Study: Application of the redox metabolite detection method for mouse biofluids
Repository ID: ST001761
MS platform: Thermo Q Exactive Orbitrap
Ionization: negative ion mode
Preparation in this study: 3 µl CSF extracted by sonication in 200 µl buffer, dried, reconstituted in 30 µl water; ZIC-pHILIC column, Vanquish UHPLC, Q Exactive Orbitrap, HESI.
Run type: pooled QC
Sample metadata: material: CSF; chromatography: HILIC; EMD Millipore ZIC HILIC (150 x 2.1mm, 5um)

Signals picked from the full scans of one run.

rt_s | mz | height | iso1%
6 | 93.035 | 1.9e5 | -
6 | 312.914 | 2.3e4 | -
11 | 394.965 | 4.6e4 | -
11 | 337.206 | 3.1e4 | -
11 | 397.227 | 2.0e4 | -
12 | 93.019 | 3.9e4 | -
14 | 123.009 | 2.0e4 | -
15 | 134.047 | 2.5e4 | -
17 | 169.087 | 4.0e4 | -
17 | 222.915 | 1.8e4 | -
18 | 283.256 | 2.8e4 | -
18 | 126.020 | 2.2e4 | -
18 | 97.030 | 2.1e4 | -
20 | 159.066 | 2.8e4 | -
20 | 113.097 | 2.4e4 | -
20 | 201.113 | 1.8e4 | -
23 | 145.014 | 2.2e4 | -
24 | 151.040 | 1.4e5 | -
24 | 112.999 | 2.0e4 | -
26 | 239.129 | 2.0e4 | -
29 | 135.030 | 2.0e5 | -
29 | 111.009 | 1.5e5 | -
29 | 93.019 | 3.6e4 | -
29 | 166.051 | 2.1e4 | -
29 | 97.029 | 1.8e4 | -
32 | 341.115 | 1.8e4 | -
34 | 156.943 | 3.0e4 | -
34 | 134.047 | 3.0e4 | -
34 | 221.182 | 2.9e4 | -
34 | 157.051 | 2.5e4 | -
35 | 460.330 | 3.5e4 | -
35 | 116.934 | 3.0e4 | -
35 | 151.051 | 1.8e4 | -
37 | 100.986 | 2.0e5 | -
37 | 93.019 | 3.9e4 | -
38 | 220.147 | 4.0e4 | -
38 | 144.975 | 2.3e4 | -
38 | 102.064 | 1.9e4 | -
38 | 116.072 | 1.8e4 | -
40 | 111.009 | 1.6e5 | -
40 | 232.925 | 3.3e4 | -
40 | 94.984 | 2.3e4 | -
40 | 130.993 | 2.0e4 | -
40 | 285.271 | 1.8e4 | -
41 | 89.024 | 2.7e5 | -
41 | 134.047 | 4.5e4 | -
41 | 166.023 | 2.4e4 | -
41 | 257.925 | 2.3e4 | -
41 | 108.022 | 2.1e4 | -
43 | 107.050 | 3.7e4 | -
43 | 173.118 | 2.5e4 | -
43 | 96.970 | 2.2e4 | -
43 | 206.163 | 1.8e4 | -
43 | 138.942 | 1.8e4 | -
44 | 260.929 | 3.1e4 | -
44 | 125.097 | 2.3e4 | -
44 | 103.999 | 1.9e4 | -
46 | 116.035 | 2.8e4 | -
46 | 139.076 | 1.8e4 | -
47 | 236.096 | 2.7e4 | -
47 | 159.103 | 2.0e4 | -
47 | 299.913 | 1.9e4 | -
47 | 212.075 | 1.8e4 | -
49 | 134.047 | 3.8e4 | -
49 | 310.878 | 2.1e4 | -
49 | 113.097 | 1.9e4 | -
50 | 153.992 | 2.0e4 | -
50 | 259.921 | 1.8e4 | -
50 | 251.165 | 1.8e4 | -
52 | 249.171 | 2.5e4 | -
52 | 173.046 | 1.8e4 | -
53 | 100.986 | 2.0e5 | -
55 | 327.190 | 1.8e4 | -
56 | 145.087 | 2.0e4 | -
58 | 121.041 | 2.2e4 | -
58 | 280.207 | 2.1e4 | -
59 | 135.945 | 1.1e5 | -
59 | 114.936 | 5.8e4 | -
59 | 337.205 | 3.2e4 | -
59 | 394.965 | 2.5e4 | -
59 | 221.155 | 2.1e4 | -
61 | 76.970 | 2.6e5 | -
61 | 111.009 | 1.6e5 | -
61 | 147.030 | 1.4e5 | -
61 | 169.087 | 4.3e4 | -
61 | 130.051 | 2.1e4 | -
62 | 96.977 | 1.2e5 | -
62 | 221.182 | 2.9e4 | -
62 | 114.020 | 2.3e4 | -
62 | 112.999 | 2.3e4 | -
62 | 192.103 | 1.9e4 | -
62 | 197.958 | 1.8e4 | -
64 | 95.980 | 1.7e5 | -
64 | 153.092 | 2.6e4 | -
64 | 165.997 | 2.1e4 | -
65 | 89.024 | 2.6e5 | -
65 | 201.113 | 2.2e4 | -
67 | 394.965 | 5.1e4 | -
67 | 139.077 | 1.9e4 | -
68 | 204.913 | 6.2e4 | -
